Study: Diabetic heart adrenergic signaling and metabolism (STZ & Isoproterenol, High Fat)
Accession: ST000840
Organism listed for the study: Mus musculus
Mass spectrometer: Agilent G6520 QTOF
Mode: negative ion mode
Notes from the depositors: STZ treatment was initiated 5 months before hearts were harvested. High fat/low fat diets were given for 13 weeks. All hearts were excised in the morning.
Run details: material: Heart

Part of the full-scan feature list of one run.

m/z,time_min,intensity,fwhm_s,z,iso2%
490.262,1.63,1.4e3,5,-,-
519.272,1.63,1.4e3,8,1,-
433.182,1.63,1.4e3,10,-,-
643.358,1.63,1.4e3,7,-,-
753.379,1.63,1.4e3,12,1,-
637.341,1.63,1.3e3,14,1,-
434.278,1.63,1.2e3,8,-,-
691.357,1.63,1.2e3,10,-,-
560.295,1.63,1.0e3,13,-,-
647.344,1.63,1.0e3,9,-,-
707.359,1.63,1.0e3,12,-,-
679.354,1.63,1.0e3,12,-,-
693.351,1.63,9.9e2,6,-,-
713.344,1.63,9.8e2,20,-,-
417.261,1.63,9.4e2,4,-,-
576.296,1.63,8.8e2,6,-,-
714.356,1.63,8.6e2,7,-,-
669.348,1.63,8.5e2,8,-,-
649.329,1.63,8.5e2,9,-,-
739.375,1.63,8.3e2,9,1,-
725.356,1.63,8.1e2,15,-,-
687.363,1.63,8.1e2,5,-,-
304.860,1.63,8.0e2,7,-,-
735.371,1.63,7.8e2,13,-,-
620.317,1.63,7.7e2,12,-,-
783.388,1.63,7.6e2,6,-,-
676.359,1.63,7.5e2,7,-,-
731.355,1.63,7.4e2,16,-,-
759.359,1.63,7.4e2,7,-,-
710.357,1.63,7.2e2,13,-,-
789.375,1.63,6.8e2,13,-,-
528.268,1.65,1.4e3,8,-,-
346.096,1.65,1.4e3,10,-,-
448.266,1.65,1.4e3,4,-,-
404.238,1.65,1.3e3,10,-,-
573.319,1.65,1.3e3,10,-,-
318.153,1.65,1.1e3,6,-,-
477.270,1.65,1.1e3,6,-,-
493.250,1.65,1.0e3,11,-,-
645.347,1.65,1.0e3,5,-,-
228.935,1.65,9.7e2,8,-,-
423.095,1.65,9.7e2,8,-,-
200.891,1.65,8.6e2,11,-,-
685.347,1.65,8.5e2,8,-,-
723.367,1.65,8.3e2,8,-,-
592.319,1.65,8.3e2,18,-,-
587.307,1.65,8.2e2,5,-,-
556.304,1.65,8.2e2,6,-,-
376.150,1.65,7.5e2,8,-,-
738.356,1.65,7.5e2,6,-,-
737.374,1.65,7.3e2,10,-,-
527.271,1.66,1.5e3,10,-,-
518.272,1.66,1.4e3,11,-,-
316.066,1.66,1.3e3,11,-,-
319.095,1.66,1.2e3,6,-,-
533.273,1.66,1.1e3,10,-,-
416.151,1.66,1.1e3,7,-,-
257.048,1.66,1.0e3,12,-,-
692.354,1.66,9.5e2,11,-,-
420.154,1.66,8.7e2,5,-,-
424.104,1.66,7.6e2,5,-,-
235.112,1.66,7.0e2,7,-,-
372.137,1.68,1.6e3,9,-,-
617.346,1.68,1.4e3,4,-,-
304.067,1.68,1.3e3,14,-,-
177.043,1.68,1.3e3,43,-,-
462.265,1.68,1.2e3,17,-,-
333.112,1.68,1.2e3,10,-,-
253.023,1.68,1.1e3,13,-,-
636.349,1.68,9.9e2,11,-,-
575.294,1.68,9.3e2,8,-,-
765.360,1.68,9.0e2,12,-,-
315.119,1.68,8.9e2,10,-,-
373.134,1.68,7.9e2,8,-,-
256.855,1.68,7.6e2,8,-,-
294.905,1.68,7.0e2,7,-,-
291.106,1.70,1.3e3,11,-,-
341.034,1.70,1.2e3,9,-,-
390.246,1.70,1.1e3,6,-,-
261.131,1.70,1.1e3,21,-,-
290.075,1.70,1.0e3,8,-,-
681.352,1.70,9.8e2,20,-,-
422.117,1.70,9.7e2,13,-,-
429.200,1.70,9.6e2,10,-,-
484.236,1.70,9.5e2,16,-,-
304.173,1.70,9.1e2,13,-,-
198.960,1.70,8.8e2,12,-,-
238.887,1.70,8.7e2,8,-,-
204.971,1.70,7.7e2,8,-,-
217.103,1.70,7.6e2,13,-,-
689.352,1.71,1.4e3,12,1,-
544.296,1.71,1.3e3,5,-,-
261.128,1.71,1.2e3,15,-,-
593.293,1.71,7.5e2,12,-,-
162.963,1.71,6.9e2,11,-,-
246.900,1.73,1.4e3,4,-,-
671.341,1.73,1.3e3,10,-,-
248.976,1.73,9.5e2,7,-,-
181.006,1.73,9.1e2,10,-,-
507.258,1.73,9.0e2,11,-,-
497.242,1.73,8.3e2,5,-,-
173.959,1.73,7.6e2,17,-,-
733.360,1.73,7.1e2,8,-,-
174.957,1.73,7.0e2,5,-,-
763.346,1.73,6.9e2,23,-,-
196.905,1.73,6.8e2,11,-,-
617.319,1.75,1.3e3,5,-,-
455.176,1.75,1.0e3,6,-,-
643.345,1.75,9.6e2,6,-,-
565.294,1.75,9.6e2,8,-,-
587.286,1.75,8.2e2,7,-,-
365.224,1.75,7.4e2,9,-,-
571.273,1.75,7.3e2,8,-,-
358.156,1.76,1.1e3,7,-,-
661.357,1.76,1.1e3,12,-,-
485.241,1.76,9.9e2,8,-,-
408.280,1.76,9.3e2,24,-,-
450.298,1.76,8.3e2,14,-,-
490.286,1.78,1.2e3,10,-,-
561.273,1.78,8.4e2,5,-,-
450.287,1.78,8.2e2,12,-,-
457.192,1.80,8.8e2,6,-,-
132.898,1.80,7.9e2,15,-,-
233.924,1.81,1.1e3,12,-,-
541.261,1.81,1.1e3,7,-,-
255.823,1.81,1.0e3,10,-,-
257.820,1.81,1.0e3,11,-,-
170.833,1.81,9.1e2,7,-,-
549.264,1.81,7.8e2,5,-,-
434.289,1.83,1.5e3,10,-,-
164.835,1.83,1.1e3,8,-,-
691.327,1.83,1.0e3,8,-,-
715.344,1.83,8.0e2,12,-,-
234.927,1.83,7.4e2,10,-,-
297.825,1.83,6.9e2,6,-,-
132.869,1.85,1.5e3,14,-,-
591.322,1.85,1.5e3,20,-,-
153.869,1.85,9.1e2,20,-,-
693.329,1.85,8.5e2,17,-,-
555.264,1.86,1.0e3,10,-,-
347.210,1.86,9.1e2,13,-,-
507.252,1.86,9.0e2,7,-,-
169.833,1.86,7.1e2,6,-,-
639.313,1.88,1.2e3,25,-,-
387.188,1.88,8.8e2,8,-,-
559.247,1.90,1.3e3,8,-,-
573.250,1.90,1.3e3,9,-,-
527.252,1.90,1.3e3,11,-,-
483.209,1.90,1.3e3,33,-,-
485.228,1.90,1.2e3,15,-,-
729.353,1.90,1.1e3,21,-,-
571.263,1.90,1.1e3,13,-,-
401.204,1.90,1.1e3,10,-,-
525.241,1.90,1.1e3,7,-,-
619.303,1.90,9.8e2,6,-,-
437.283,1.90,8.5e2,12,-,-
519.114,1.90,7.8e2,11,-,-
647.307,1.90,7.5e2,14,-,-
539.251,1.91,1.5e3,19,-,-
541.247,1.91,1.3e3,22,-,-
497.224,1.91,1.2e3,8,-,-
553.249,1.91,1.1e3,7,-,-
699.344,1.91,1.1e3,12,-,-
455.189,1.91,1.1e3,18,-,-
695.329,1.91,9.8e2,14,-,-
745.349,1.91,7.6e2,25,-,-
771.378,1.91,7.4e2,23,-,-
636.224,1.91,7.3e2,7,-,-
621.319,1.93,1.6e3,17,-,-
467.217,1.93,1.3e3,8,-,-
675.329,1.93,1.2e3,8,-,-
583.275,1.93,1.2e3,16,-,-
525.252,1.93,1.1e3,10,-,-
567.272,1.93,1.0e3,10,-,-
565.286,1.93,1.0e3,6,-,-
625.310,1.93,1.0e3,4,-,-
547.272,1.93,9.8e2,18,-,-
643.312,1.93,9.4e2,9,-,-
577.271,1.93,9.0e2,15,-,-
611.290,1.93,8.9e2,10,-,-
653.330,1.93,8.7e2,17,-,-
711.940,1.93,8.4e2,41,-,-
333.155,1.93,7.9e2,18,-,-
139.078,1.93,7.2e2,14,-,-
685.324,1.93,7.1e2,19,-,-
703.343,1.93,6.9e2,17,-,-
531.275,1.95,1.1e3,6,-,-
481.208,1.95,1.1e3,12,-,-
373.188,1.95,1.0e3,15,-,-
569.267,1.95,1.0e3,13,-,-
118.905,1.95,9.0e2,12,-,-
593.280,1.95,7.8e2,7,-,-
651.326,1.95,7.7e2,27,-,-
468.251,1.95,7.0e2,9,-,-
217.106,1.95,7.0e2,11,-,-
773.365,1.95,7.0e2,13,-,-
445.215,1.96,1.2e3,8,-,-
431.205,1.96,1.2e3,13,-,-
521.253,1.96,1.1e3,12,-,-
575.262,1.96,1.1e3,8,-,-
129.093,1.96,1.1e3,15,-,-
116.913,1.96,1.0e3,7,-,-
367.337,1.96,1.0e3,16,-,-
691.321,1.96,1.0e3,8,-,-
427.178,1.96,9.8e2,9,-,-
453.212,1.96,9.4e2,8,-,-
127.077,1.96,7.2e2,6,-,-
755.371,1.96,6.8e2,6,-,-
491.257,1.98,1.2e3,7,-,-
439.178,1.98,1.0e3,15,-,-
595.290,1.98,1.0e3,15,-,-
629.294,1.98,9.6e2,11,-,-
747.359,1.98,8.4e2,17,-,-
411.164,1.98,7.6e2,10,-,-
645.314,1.98,7.4e2,12,-,-
622.333,1.98,7.3e2,14,-,-
557.249,2.00,1.5e3,18,-,-
565.280,2.00,1.3e3,8,-,-
155.072,2.00,1.2e3,17,-,-
623.321,2.00,1.1e3,19,-,-
549.282,2.00,1.1e3,15,-,-
382.296,2.00,1.0e3,15,-,-
602.262,2.00,1.0e3,9,-,-
631.287,2.00,9.6e2,17,-,-
597.288,2.00,9.4e2,10,-,-
733.336,2.00,8.6e2,17,-,-
212.163,2.00,8.3e2,12,-,-
480.186,2.00,8.2e2,6,-,-
717.338,2.00,7.7e2,12,-,-
765.348,2.00,7.5e2,18,-,-
160.046,2.00,7.1e2,14,-,-
515.269,2.01,1.6e3,15,-,-
469.201,2.01,1.5e3,10,-,-
334.312,2.01,1.1e3,13,-,-
731.341,2.01,1.0e3,18,-,-
715.332,2.01,1.0e3,19,-,-
227.196,2.01,1.0e3,10,-,-
689.317,2.01,9.2e2,9,-,-
607.324,2.01,9.0e2,8,-,-
346.282,2.01,8.7e2,12,-,-
490.274,2.01,8.2e2,8,-,-
603.964,2.01,7.5e2,33,-,-
444.329,2.01,7.4e2,13,-,-
57.036,2.01,7.3e2,9,-,-
169.089,2.01,7.2e2,12,-,-
225.100,2.03,1.6e3,14,-,-
442.142,2.03,1.5e3,14,-,-
586.340,2.03,1.4e3,13,-,-
511.244,2.03,1.2e3,8,-,-
497.232,2.03,1.0e3,7,-,-
571.259,2.03,9.1e2,11,-,-
587.285,2.03,8.8e2,10,-,-
507.260,2.03,8.0e2,5,-,-
807.379,2.03,7.5e2,16,-,-
789.361,2.03,7.3e2,5,-,-
271.211,2.03,7.3e2,5,-,-
146.028,2.03,7.1e2,9,-,-
531.268,2.05,9.5e2,6,-,-
438.285,2.05,8.5e2,23,-,-
495.227,2.05,7.7e2,6,-,-
111.045,2.05,7.5e2,13,-,-
697.336,2.05,7.5e2,10,-,-
185.083,2.05,7.5e2,13,-,-
484.242,2.05,7.5e2,9,-,-
364.285,2.06,1.4e3,13,-,-
553.232,2.06,1.2e3,16,-,-
627.296,2.06,1.1e3,13,-,-
212.086,2.06,7.3e2,17,-,-
273.135,2.06,6.9e2,6,-,-
613.270,2.08,1.4e3,8,-,-
470.250,2.08,1.1e3,12,-,-
309.296,2.08,8.8e2,12,-,-
429.196,2.08,8.2e2,4,-,-
727.364,2.08,8.0e2,5,-,-
671.313,2.08,7.9e2,9,-,-
473.379,2.10,8.9e2,17,-,-
90.987,2.10,8.8e2,19,-,-
310.311,2.10,7.6e2,5,-,-
617.480,2.11,1.5e3,12,-,-
545.424,2.11,1.4e3,7,-,-
166.042,2.11,1.4e3,7,-,-
91.023,2.11,1.1e3,7,-,-
614.256,2.11,7.9e2,5,-,-
76.971,2.13,1.5e3,11,-,-
94.926,2.13,1.4e3,7,-,-
152.883,2.13,1.3e3,7,-,-
553.343,2.13,7.4e2,8,-,-
329.098,2.13,7.4e2,18,-,-
109.997,2.13,7.2e2,12,-,-
278.153,2.14,1.6e3,25,-,-
168.963,2.14,1.4e3,7,-,-
261.056,2.14,1.3e3,21,-,-
150.887,2.14,1.2e3,5,-,-
1009.450,2.14,1.1e3,5,-,-
559.250,2.14,9.6e2,4,-,-
411.171,2.14,9.1e2,16,-,-
173.958,2.14,8.5e2,9,-,-
325.031,2.14,7.9e2,13,-,-
682.532,2.16,1.4e3,14,-,-
406.298,2.16,1.4e3,19,-,-
1164.255,2.16,1.2e3,5,-,-
499.205,2.16,1.1e3,13,-,-
661.342,2.16,1.1e3,25,-,-
747.368,2.16,1.0e3,11,-,-
755.541,2.16,1.0e3,16,-,-
280.150,2.16,9.4e2,7,-,-
1075.203,2.16,8.5e2,7,1,80
1163.264,2.16,8.0e2,4,-,-
781.389,2.16,7.3e2,14,-,-
373.064,2.18,1.1e3,16,-,-
737.553,2.18,7.3e2,8,-,-
751.575,2.19,1.5e3,14,-,-
749.585,2.19,8.9e2,9,1,-
373.058,2.19,8.3e2,7,-,-
735.358,2.19,7.6e2,10,-,-
656.458,2.19,7.6e2,5,-,-
753.558,2.21,1.3e3,14,1,-
1122.020,2.21,1.2e3,24,1,-
241.058,2.21,8.9e2,11,-,-
503.223,2.21,8.7e2,8,-,-
809.378,2.23,1.1e3,19,-,-
659.350,2.23,7.7e2,10,-,-
422.294,2.24,1.3e3,30,-,-
713.418,2.24,9.7e2,14,1,-
960.971,2.24,7.6e2,15,-,-
381.260,2.26,1.1e3,16,-,-
631.286,2.26,7.4e2,4,-,-
1161.991,2.26,7.1e2,20,-,-
102.976,2.28,1.5e3,13,-,-
877.949,2.28,1.2e3,18,-,-
692.968,2.28,1.2e3,17,-,-
824.983,2.28,1.1e3,17,-,-
842.969,2.28,9.1e2,22,-,-
863.944,2.28,8.5e2,19,-,-
439.289,2.28,7.4e2,9,-,-
1113.988,2.29,7.1e2,18,-,-
1019.959,2.31,1.1e3,17,-,-
703.570,2.31,1.0e3,15,-,-
100.933,2.31,8.9e2,11,-,-
437.296,2.33,1.4e3,11,-,-
114.934,2.33,1.2e3,10,-,-
130.944,2.33,1.1e3,12,-,-
631.989,2.33,1.0e3,19,-,-
638.211,2.34,1.5e3,17,-,-
613.899,2.34,1.5e3,16,-,-
745.924,2.34,1.3e3,16,-,-
427.173,2.34,1.2e3,20,-,-
101.934,2.34,7.5e2,12,-,-
516.159,2.36,1.4e3,10,-,-
438.287,2.36,1.1e3,12,-,-
1010.005,2.36,1.1e3,19,-,-
615.896,2.36,9.8e2,14,-,-
1033.984,2.36,8.3e2,12,-,-
889.963,2.36,8.3e2,15,-,-
693.975,2.36,7.5e2,37,-,-
249.044,2.38,1.5e3,7,-,-
463.187,2.38,1.3e3,7,-,-
605.270,2.38,1.3e3,6,-,-
457.182,2.38,1.3e3,7,-,-
429.188,2.38,1.3e3,17,-,-
415.172,2.38,1.2e3,9,-,-
547.235,2.38,1.2e3,5,-,-
539.255,2.38,1.1e3,6,-,-
401.154,2.38,1.1e3,8,-,-
369.135,2.38,1.1e3,15,-,-
385.147,2.38,1.0e3,12,-,-
385.065,2.38,9.8e2,10,-,-
783.369,2.38,9.6e2,5,-,-
357.134,2.38,9.1e2,9,-,-
721.325,2.38,8.9e2,6,-,-
695.177,2.38,8.6e2,13,-,-
565.117,2.38,8.4e2,4,-,-
137.892,2.38,7.8e2,23,-,-
813.373,2.38,7.6e2,6,-,-
399.151,2.38,7.0e2,9,-,-
691.320,2.39,1.6e3,8,-,-
765.344,2.39,1.4e3,6,-,-
468.272,2.39,1.4e3,4,-,-
607.257,2.39,1.4e3,7,-,-
705.323,2.39,1.4e3,4,-,-
617.287,2.39,1.4e3,6,-,-
689.333,2.39,1.3e3,19,-,-
779.351,2.39,1.3e3,4,-,-
619.281,2.39,1.3e3,10,-,-
470.264,2.39,1.3e3,6,-,-
150.886,2.39,1.2e3,7,-,-
677.305,2.39,1.2e3,7,-,-
767.349,2.39,1.1e3,6,-,-
263.008,2.39,1.1e3,3,-,-
152.884,2.39,1.1e3,7,-,-
795.353,2.39,1.1e3,6,-,-
695.315,2.39,1.1e3,5,-,-
433.169,2.39,1.1e3,8,-,-
585.280,2.39,1.1e3,6,-,-
673.314,2.39,1.0e3,6,-,-
763.356,2.39,1.0e3,7,-,-
447.023,2.39,1.0e3,8,-,-
675.317,2.39,9.9e2,9,-,-
805.383,2.39,9.5e2,7,-,-
735.340,2.39,9.3e2,5,-,-
